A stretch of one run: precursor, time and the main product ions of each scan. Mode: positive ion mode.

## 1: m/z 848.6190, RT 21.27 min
  Ion m/z        RA
  97.0999        50
 111.1152        37
 117.0894       189
 131.0684        55
 133.0841       999
 135.0996        21
 175.0939        41
 177.1096       247
 184.0711        24
 221.1354        22

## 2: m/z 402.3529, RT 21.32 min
  Ion m/z        RA
 283.2269       999
 284.2512       845
 303.8962        29
 307.1951        39
 327.3404        31
 329.0748        24
 347.0921        64
 385.2591        77
 392.8515        39
 394.4252        24

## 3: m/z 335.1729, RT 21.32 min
  Ion m/z        RA
  95.0843        20
 109.0997        20
 121.0993         9
 123.1154        18
 137.1306        10
 193.0388        11
 213.1613         9
 215.1402        27
 223.0488        24
 243.1707       142
 269.1846        10
 271.2017        73
 277.1328        13
 279.1107       106
 281.1260        11
 295.1416        45
 317.2924        35
 335.1725       999

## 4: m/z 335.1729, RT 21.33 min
  Ion m/z        RA
 197.1519        27
 204.9948        37
 213.1115       110
 215.1505        52
 222.9662       163
 243.1208       565
 253.1437        22
 271.1612       447
 277.1408       145
 279.0747       999
 281.0783        96
 305.2016        34
 317.2316       109

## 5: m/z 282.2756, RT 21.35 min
  Ion m/z        RA
 121.0837        28
 151.9338        57
 173.1810        45
 177.1256        56
 180.1042        54
 191.0961        64
 211.0566       115
 219.1853        50
 226.1825       113
 227.0996        37
 236.2334       118
 237.1850        35
 240.1088        41
 246.2122        89
 247.1986       174
 264.3284       439
 265.1848       167
 282.2750       999

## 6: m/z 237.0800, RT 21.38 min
  Ion m/z        RA
 116.9665       532
 134.9767        83
 152.9870        21
 195.0332       999
 237.0802       123

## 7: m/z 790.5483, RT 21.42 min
  Ion m/z        RA
 591.4511        84
 605.6526       999
 606.7108        32
 731.5063        38
 744.6656        26
 746.1746        27
 772.5990       100
 773.6609        64

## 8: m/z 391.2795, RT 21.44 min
  Ion m/z        RA
 137.1076       327
 195.0901       996
 259.1740       404
 271.1736       137
 291.3536       101
 292.8633       248
 294.7706       490
 325.0526       999
 333.2595       436
 336.0055       357
 349.2871       530

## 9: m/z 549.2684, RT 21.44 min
  Ion m/z        RA
 104.1056       257
 184.0703       999
 185.0744       145
 195.1341        50
 207.9947       281
 268.1911        48
 342.3022       131
 377.0865       134
 434.1534        92
 443.2517       101
 444.2548       116
 461.2563       297
 462.2616       532
 519.3655        61
 531.3637        69
 549.2741       151

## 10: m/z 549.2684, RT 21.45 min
  Ion m/z        RA
 184.0676       193
 306.9452        79
 407.2272        74
 429.2560        68
 434.2656       212
 443.3354       248
 444.3531       282
 461.2729       192
 462.3803       293
 488.5746        76
 489.3004       160
 491.3981        78
 493.1735        82
 505.1885       107
 530.3596       253
 531.4178       999
 532.6091       140
 540.5527       139

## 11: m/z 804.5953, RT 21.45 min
  Ion m/z        RA
  97.1000        63
 111.1154        42
 117.0895       177
 131.0686        59
 133.0842       999
 175.0936        35
 177.1096       275
 184.0705       114
 221.1348        28

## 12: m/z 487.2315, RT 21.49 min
  Ion m/z        RA
 217.0391        57
 235.0290       576
 280.9986       999
 431.1641        78

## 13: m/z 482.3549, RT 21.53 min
  Ion m/z        RA
 104.1057       999
 124.9981        38
 133.0841        64
 184.0706       177
 482.3526       408

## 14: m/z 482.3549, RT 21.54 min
  Ion m/z        RA
 104.0500       209
 464.5116        35
 465.3835       999
 482.3491        48

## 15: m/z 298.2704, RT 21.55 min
  Ion m/z        RA
  88.0043       999
 211.2102       101
 220.1283        26
 238.1867        21
 239.1588        23
 263.1617        78
 268.2574        38
 280.2032       132
 281.2306       149
 298.2725       862

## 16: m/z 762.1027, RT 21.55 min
  Ion m/z        RA
 133.0841        44
 170.1151       360
 184.0707       326
 185.0743        42
 198.1095       999
 647.0404       102

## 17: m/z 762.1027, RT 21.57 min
  Ion m/z        RA
 170.0566       106
 184.0460       173
 198.0507       714
 285.3000        25
 329.3727        24
 330.3066        21
 547.3760        29
 548.3752        26
 577.5396       285
 675.1327        47
 701.5189        22
 702.3464        27
 743.7153        57
 744.5747       999
 745.5750       246

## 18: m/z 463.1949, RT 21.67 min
  Ion m/z        RA
 161.0339        72
 163.0496       157
 165.0653        33
 177.0650        84
 179.0444        92
 193.0596       415
 197.0544        43
 211.0700        66
 243.0148        38
 257.0304       999
 431.1681        29
 463.1937       619

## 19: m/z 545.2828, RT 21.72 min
  Ion m/z        RA
 104.1057        96
 146.9796        87
 165.0284        62
 187.1299       854
 188.1321        89
 215.1246       119
 216.1283        77
 217.0950        96
 235.1057       446
 281.0657       303
 283.2590       999
 284.2623       320
 353.1824       198
 485.2588        48
 486.2594        77
 487.2292       273
 491.0197        35
 513.2324        36

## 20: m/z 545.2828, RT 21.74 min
  Ion m/z        RA
 187.1117        48
 283.2762       182
 284.3327        45
 425.7929        27
 460.8085        47
 485.1953        65
 487.1644       999
 488.0746        32
 489.3137        28
 499.4362        20
 500.8523        34
 509.0154        34
 515.5530        40
 527.4019        95
 528.2669        61
 536.2095        30

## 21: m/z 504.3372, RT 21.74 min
  Ion m/z        RA
 104.1056       395
 445.2624       999
 504.3347       316

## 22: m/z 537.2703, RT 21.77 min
  Ion m/z        RA
  91.0530        44
 105.0322       150
 115.0527        60
 117.0683        96
 167.0832        62
 191.0829        32
 193.0983       999
 205.0980        23
 217.0979        67
 219.1134        49
 295.1441       145
 300.0578        20

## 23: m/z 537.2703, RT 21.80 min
  Ion m/z        RA
 166.9895        59
 193.0255       194
 217.1000        35
 223.1352        39
 281.1293        30
 282.1107        34
 295.0969       411
 297.2011       146
 309.2025        63
 311.2450        32
 313.1225       168
 321.1181       109
 399.1736       999
 415.2130        23
 417.2585       120
 504.0863        74
 519.2239       155
 520.1691       232

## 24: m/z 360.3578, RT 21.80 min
  Ion m/z        RA
  91.0530        30
 119.0839       519
 136.1101        75
 240.2649       192
 268.2959        32
 320.8504        13
 360.3575       999

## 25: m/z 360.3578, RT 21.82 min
  Ion m/z        RA
  91.0659        22
 117.0115        26
 119.1130       275
 136.0791        63
 166.9879        24
 240.2013       999
 241.7295        23
 268.3127        41
 276.1580        27
 297.3132        35
 302.1202        46
 318.2423        24
 325.3371        26
 332.2379        26
 337.8473        26
 342.2171       344
 343.2371       166
 344.0060        46

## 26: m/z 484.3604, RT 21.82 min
  Ion m/z        RA
 104.1056       999
 105.1088       376
 106.1093        57
 124.9982        28
 184.0705       113
 185.0740        51
 186.0748        44
 484.3589       867

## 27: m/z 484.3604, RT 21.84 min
  Ion m/z        RA
 104.0269       999
 105.0497       599
 106.0524        89
 184.0954        53
 226.9841        35
 283.2973        37
 306.1680        37
 373.1044        40
 408.2283        36
 424.0800       161
 425.1431        58
 426.1064        82
 439.3482        47
 453.1991        40
 465.4248        35
 466.3950       281
 467.3762       498
 475.5451       141

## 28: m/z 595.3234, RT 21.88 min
  Ion m/z        RA
 252.0190        36
 255.2912        34
 296.2218        32
 299.2912        29
 335.1662        37
 341.2139        30
 357.0879        36
 481.3249        79
 511.2042        38
 535.2412        60
 537.3647        71
 550.5621        28
 559.3254        32
 576.6829        56
 577.5032       124
 578.3863        42
 586.2576       999
 587.0695       355

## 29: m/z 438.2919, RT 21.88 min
  Ion m/z        RA
 133.0841        34
 155.0082        37
 266.2803       999
 284.2906       501
 364.2561       138
 420.2816       311
 438.2914       383

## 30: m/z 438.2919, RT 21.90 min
  Ion m/z        RA
 284.2618       292
 420.2690       999
 421.3476       136

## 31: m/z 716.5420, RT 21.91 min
  Ion m/z        RA
  97.0999        54
 111.1153        48
 117.0894       143
 131.0684        47
 133.0840       999
 135.1001        23
 175.0935        28
 177.1095       257
 184.0704        70
 221.1350        35
 285.2744        27

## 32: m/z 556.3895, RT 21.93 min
  Ion m/z        RA
 104.1057       999
 184.0707       211
 229.1400        76
 283.2591        76
 556.3895       475

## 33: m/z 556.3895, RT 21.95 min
  Ion m/z        RA
 229.1413       509
 274.0067       112
 283.3274       722
 371.2305       197
 415.4438       220
 496.3374       222
 497.2990       238
 498.3376        85
 510.4752       100
 511.4660       111
 513.4330       107
 519.2322       117
 520.3878       110
 521.3334       140
 528.8090        83
 538.4450       509
 539.4190       999
 547.6461       334

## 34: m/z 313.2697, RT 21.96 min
  Ion m/z        RA
  91.0530       177
  95.0844       111
  97.1000        67
 105.0321       276
 109.0999       123
 111.0427       143
 111.1159        47
 117.0680        52
 123.1149        90
 129.0530       142
 183.0988       174
 193.0983       310
 209.0932        60
 211.2034        61
 255.8857       203
 257.2435        90
 271.1622        51
 313.2701       999

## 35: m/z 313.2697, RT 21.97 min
  Ion m/z        RA
  85.0401       999
 129.0541        76
 137.1284       107
 148.9951        65
 167.0620        66
 183.0361       180
 193.0699       131
 205.0202       550
 211.1956       343
 216.9687        63
 229.2361       285
 239.0228       153
 253.1941       295
 267.2935       136
 271.1593       131
 281.2746       126
 283.2392       282
 295.2202       606

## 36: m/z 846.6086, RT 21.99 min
  Ion m/z        RA
 558.8716        39
 562.2070        43
 564.2302        89
 605.6208        64
 611.5656        34
 639.6077        41
 661.6334       999
 694.8650        39
 704.1444        38
 748.4027        34
 759.5398        95
 790.5681        33
 802.3424        64
 803.4664        48
 813.8267        36
 814.4562        34
 828.7017       113
 829.6388        52

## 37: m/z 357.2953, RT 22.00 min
  Ion m/z        RA
  91.0531        20
 115.0374       163
 227.9219        83
 267.9653        34
 276.8106        25
 285.0050        36
 287.0026       126
 296.2906       999
 316.8533       152
 326.8513        27

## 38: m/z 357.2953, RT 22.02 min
  Ion m/z        RA
 115.0244       207
 133.0571        90
 170.9381        22
 221.0337        29
 227.0053        48
 245.1123       756
 270.2630        47
 283.1969        58
 294.0934        32
 296.3351       999
 301.1674        83
 311.2987        41
 315.2553        43
 316.1307        28
 321.3141        71
 325.2461        23
 339.3011       358
 340.1631        48

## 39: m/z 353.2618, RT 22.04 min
  Ion m/z        RA
 211.2045        84
 215.1001        64
 219.1576        47
 263.1963        43
 265.1414        52
 275.2030        48
 279.6969        63
 281.2444        86
 283.1358        66
 293.1758       234
 295.1277        59
 297.1816       157
 301.6875        51
 311.3778       101
 317.2156       105
 325.2444        81
 335.3580       999
 336.2641       822

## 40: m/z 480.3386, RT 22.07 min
  Ion m/z        RA
 125.0390        91
 181.0178       484
 184.1353       330
 199.1650       108
 240.1463       943
 273.0251       530
 274.0210       152
 287.2453       322
 339.3108       999
 395.1613       128
 417.3197       103
 421.3781       124
 422.4435       107
 424.9115        74
 429.4081       439
 462.2567       999
 463.4127       239
 471.7621       258

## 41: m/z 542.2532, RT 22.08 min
  Ion m/z        RA
  95.0479       130
  95.0844        54
  97.0999       912
 107.0477        57
 109.0999        45
 111.1153       687
 123.1151        29
 125.1307       277
 133.0840        29
 137.1304        28
 139.1463        84
 153.1615        59
 185.1144       626
 207.2079        51
 209.2233       133
 215.1244       261
 283.2590       999
 482.2519        37

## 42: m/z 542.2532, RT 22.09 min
  Ion m/z        RA
 125.0676        33
 139.0969        35
 153.1349        29
 185.0612        37
 209.1405       601
 215.1501        20
 283.2512       149
 297.1751        59
 303.2997        24
 311.1929        54
 367.1942       999
 461.4139        25
 482.2940        33
 523.6305        22
 524.5387       129
 525.2665       636

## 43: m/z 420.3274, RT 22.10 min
  Ion m/z        RA
 171.1354        72
 266.2802       999

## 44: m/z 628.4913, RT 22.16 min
  Ion m/z        RA
 221.0337        24
 309.1775        32
 371.1951        26
 415.2338       999
 567.2235        27
 569.1442        20
 610.8295       119
 611.4877       735

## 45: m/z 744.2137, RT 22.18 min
  Ion m/z        RA
 183.9848       740
 257.2446       112
 504.4135       106
 603.6642       999
 641.2560       163
 646.5563        96
 659.3151       165
 683.6370       171
 684.6077       252
 685.5166       157
 686.5120       206
 699.7529       141
 700.4246        96
 709.4364       122
 717.2408       853
 725.6322       316
 726.5419       300
 727.5583       533

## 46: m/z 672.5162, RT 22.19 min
  Ion m/z        RA
  97.1000        59
 111.1153        37
 117.0894       116
 131.0685        41
 133.0841       999
 175.0942        24
 177.1095       283
 221.1352        34
 285.2741        32
 489.3475        24

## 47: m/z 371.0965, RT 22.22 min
  Ion m/z        RA
 111.0429        22
 116.9664       218
 118.9821        23
 129.0531        28
 149.0430        32
 159.0125        26
 192.8948        22
 195.0332       999
 266.9955       122
 268.9461        79
 268.9732        41
 281.0472        38
 282.2746        55
 285.0057       895
 299.0568        52
 310.9925        53
 329.0028        43
 355.0649       536

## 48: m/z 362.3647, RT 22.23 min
  Ion m/z        RA
 119.0840       185
 120.0872       189
 121.0906        41
 240.2650        16
 241.2685        64
 242.2714        42
 243.2841         9
 244.2878         7
 362.3641       999

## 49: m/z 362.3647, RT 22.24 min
  Ion m/z        RA
 119.0719       620
 120.0236       677
 121.0354       182
 240.1628       266
 241.2318       999
 242.2259       897
 243.2392       376
 244.2974       155
 326.1781        58
 344.2686        95
 345.2312        68

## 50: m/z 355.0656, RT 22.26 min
  Ion m/z        RA
 103.0740        47
 266.9954       165
 268.9742        47
 285.0058       999
 355.0653       266

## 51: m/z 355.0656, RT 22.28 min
  Ion m/z        RA
 103.0758        39
 175.1467        61
 266.9602       999
 267.9288        21
 269.0523        33
 285.0127        31
 336.1709        45
 337.3270        74
 339.0709        38

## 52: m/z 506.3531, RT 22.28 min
  Ion m/z        RA
 104.1056       310
 124.9981        28
 181.0233        76
 184.0704       109
 240.0958       116
 365.2995        33
 447.2691        12
 506.3527       999

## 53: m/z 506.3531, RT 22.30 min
  Ion m/z        RA
 104.0737        21
 125.0742        10
 180.9929        32
 184.0980         9
 199.0844         9
 239.9912        83
 365.2377       397
 393.0406        13
 445.8120        14
 446.5452        14
 447.2928        28
 448.1944        10
 450.2886        10
 488.2448       155
 489.2970        66
 497.7065        82
 498.4907        11
 506.3571       999

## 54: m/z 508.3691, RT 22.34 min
  Ion m/z        RA
 104.0793       999
 184.0947        61
 198.9621        41
 325.2209        71
 367.2679       661
 421.2442       420
 423.1951        31
 428.3574        45
 431.3744        53
 444.4685        36
 448.3095       122
 449.2931       152
 450.2073       114
 450.9876        43
 473.3907        28
 490.4093       337
 491.4003       195
 499.7130       107

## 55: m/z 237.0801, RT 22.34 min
  Ion m/z        RA
 116.9664       518
 134.9767        89
 152.9870        21
 195.0332       999
 237.0789       173

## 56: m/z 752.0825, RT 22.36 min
  Ion m/z        RA
 104.1048        27
 115.0737       411
 124.1361        22
 125.0580        41
 133.0837        23
 143.0681       999
 145.9949        30
 171.0624       208
 184.0704       166
 184.8047        23
 186.9438        23
 232.0449        24
 483.5823        23
 527.2493        21
 601.0600        27
 647.0414        89
 653.4837        58
 663.3822        80

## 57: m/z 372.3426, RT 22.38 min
  Ion m/z        RA
 283.2590       245
 284.2624       999

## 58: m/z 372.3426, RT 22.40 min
  Ion m/z        RA
 283.2244       232
 284.2561       999
 357.0509       247

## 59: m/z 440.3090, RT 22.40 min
  Ion m/z        RA
  98.9830        40
 100.0745        42
 111.0425        63
 128.0688        96
 142.0240        21
 266.2802       658
 267.2834       423
 268.2870       999
 284.2905       140
 285.2945        89
 286.2968       306
 365.2533        22
 366.2607        86
 422.2875        64

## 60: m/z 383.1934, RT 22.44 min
  Ion m/z        RA
 159.0458        76
 177.0475       165
 195.0767        86
 215.1124       235
 241.1241       107
 245.1793       100
 247.2353       133
 267.2730        87
 281.1922       120
 283.1920       242
 285.1194        88
 309.0747        77
 322.9013       528
 327.1172       616
 342.1224        78
 355.3813        79
 365.3015       999
 366.0904        79

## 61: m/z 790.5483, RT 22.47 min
  Ion m/z        RA
 184.0484        24
 339.0277        31
 575.3400        26
 591.3836       111
 605.5820       999
 649.6436        57
 666.6404        38
 701.2356        30
 705.6251        22
 729.2872        21
 731.5424        67
 734.5134        43
 745.7288        27
 747.6302        28
 772.4771        99
 773.5834        90
 781.4469        50

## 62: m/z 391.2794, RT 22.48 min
  Ion m/z        RA
  71.0948        58
 113.0742       249
 148.9697       734
 166.9828       154
 260.9933       291
 279.1064       999
 331.1075        40
 335.2620        28
 355.2190        21
 373.3228       176

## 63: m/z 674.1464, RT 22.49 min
  Ion m/z        RA
  90.0618        29
 100.0744       157
 100.1107        62
 117.0894        30
 128.0688       999
 133.0840       252
 134.0873        61
 177.1094        77
 178.1126        24
 182.1512        82
 184.0710        34
 210.1456       889
 547.0475       173
 674.1486        29

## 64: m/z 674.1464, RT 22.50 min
  Ion m/z        RA
 210.0665       240
 460.2951        29
 655.5511        36
 656.5045       999
 657.5598       158

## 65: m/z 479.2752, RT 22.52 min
  Ion m/z        RA
 184.1258        92
 273.0678       311
 363.2840       108
 418.2212        79
 419.3573       288
 420.2954        71
 421.3430       239
 434.5103       176
 435.7073       136
 443.2885       136
 444.1741        76
 447.2351       100
 449.3944        73
 450.4609        80
 461.3922       999
 462.3976       407
 470.1724        72
 470.9000       218

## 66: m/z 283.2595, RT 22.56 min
  Ion m/z        RA
 123.0360        38
 133.1160        79
 135.1173        82
 173.0458        31
 177.1194        59
 200.1670        65
 221.1376        39
 222.9528        63
 225.0969        43
 227.0362        67
 233.2618        37
 237.2244        80
 239.2290        41
 247.1784       362
 251.1358        86
 265.1711       999
 266.2257        65
 267.1620        36

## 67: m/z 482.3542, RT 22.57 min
  Ion m/z        RA
 104.1057       999
 124.9981        37
 184.0705       175
 421.2032        32
 482.3530       415

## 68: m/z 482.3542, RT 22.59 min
  Ion m/z        RA
 104.0978       999
 167.9129        22
 183.9814        32
 283.2532        59
 405.3090        21
 421.1837       314
 422.4589        49
 438.1862        26
 439.3052        78
 464.3553       162
 465.3806       400

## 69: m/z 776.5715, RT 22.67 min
  Ion m/z        RA
 183.9995       320
 381.2478       118
 420.7125       143
 558.5806        93
 591.6299       686
 619.1158        99
 632.5140       103
 635.4055        99
 636.3113        86
 677.3866        93
 678.5480       155
 700.1554       118
 705.4475       108
 716.6375       106
 719.2439        98
 733.5203       140
 758.1666       999
 759.6748       131

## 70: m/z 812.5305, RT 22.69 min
  Ion m/z        RA
 184.1364        97
 207.9451       780
 454.3357        94
 546.4136        30
 590.9735        72
 594.3604        29
 605.6359       999
 627.5648       746
 645.6890        65
 711.5231        32
 714.6261       409
 715.8986        34
 725.5338       975
 727.5961        55
 752.4202        60
 754.8684        36
 794.5641       151
 795.7820        36

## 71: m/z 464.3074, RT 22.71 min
  Ion m/z        RA
 155.0082        40
 171.1353        21
 292.2957       999
 310.3061       502
 390.2717       139
 446.2966       245
 464.3058       255

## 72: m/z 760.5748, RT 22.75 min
  Ion m/z        RA
 184.0097       999
 281.0096        65
 282.1372        52
 283.1334        65
 429.1567        34
 431.1764        34
 504.3176        50
 505.1836        65
 506.1803        35
 547.3380       110
 575.6009       157
 606.5629        87
 675.3411        37
 700.9431        62
 728.4048        35
 742.5529        92
 743.5306       207
 744.3264        41

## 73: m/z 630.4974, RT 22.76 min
  Ion m/z        RA
  90.0619       240
  91.0624        88
  97.0999        79
 104.1054        59
 111.1154        34
 117.0894       111
 127.1453        30
 131.0691        33
 133.0840       999
 134.0873       389
 135.0880       135
 177.1093       226
 178.1126        94
 179.1131        45
 184.0701        55
 437.2352        28
 447.3368        28
 466.4287        26

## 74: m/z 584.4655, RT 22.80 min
  Ion m/z        RA
  97.0998        65
 111.1152        39
 117.0893       101
 131.0683        23
 133.0840       999
 177.1094       190
 219.1705        45
 220.1744        41

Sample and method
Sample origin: Homo sapiens
Acquired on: LTQ Orbitrap Velos
Sample: time: 48 h; material: cultured lung cells, lipid extract; treatment: pandemic H1N1 influenza virus (Cal04); method: lipidomics LC-MS/MS, positive mode, C18 column, LTQ Orbitrap Velos; extract: MPLEx chloroform/methanol, organic phase (lipids); strain: Calu-3
Study: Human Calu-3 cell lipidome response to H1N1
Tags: omics, lipidomics, H7N9
